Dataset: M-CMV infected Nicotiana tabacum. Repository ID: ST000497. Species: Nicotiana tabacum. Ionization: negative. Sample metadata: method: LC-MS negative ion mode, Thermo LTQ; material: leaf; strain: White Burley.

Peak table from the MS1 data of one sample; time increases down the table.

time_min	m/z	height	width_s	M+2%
5.65	326.9	2.8e3	5	-
5.65	665.4	2.0e3	3	-
5.65	807.7	2.0e3	7	-
5.65	854.7	1.7e3	4	-
5.65	855.4	6.2e3	6	-
5.65	888.3	5.6e3	14	-
5.65	914.9	5.4e3	6	-
5.65	500.5	4.3e3	2	-
5.65	537.5	3.3e3	9	-
5.65	408.6	2.2e3	6	-
5.65	108.0	1.9e3	9	-
5.65	624.9	1.8e3	2	-
5.65	421.2	1.6e3	4	-
5.65	943.9	1.5e3	4	-
5.65	693.6	1.4e3	2	-
5.65	378.3	1.2e3	6	-
5.65	891.5	1.2e3	6	-
5.66	471.5	4.1e3	2	-
5.66	323.4	4.0e3	6	-
5.66	498.9	3.5e3	4	-
5.66	728.6	2.2e3	3	-
5.66	271.4	2.1e3	13	-
5.66	377.3	2.1e3	3	-
5.66	363.4	1.6e3	5	-
5.66	479.6	1.3e3	7	-
5.66	680.5	1.1e3	3	-
5.67	334.5	6.1e3	7	-
5.67	373.6	5.2e3	3	-
5.67	778.2	4.9e3	3	-
5.67	861.2	4.1e3	7	-
5.67	228.7	3.3e3	8	-
5.67	776.8	2.8e3	3	-
5.67	743.7	1.8e3	2	-
5.67	379.2	4.5e3	4	-
5.67	291.3	3.6e3	3	-
5.67	829.5	3.1e3	5	-
5.67	862.5	2.3e3	6	-
5.67	729.7	2.1e3	3	-
5.67	639.5	1.9e3	7	-
5.67	538.7	1.7e3	7	-
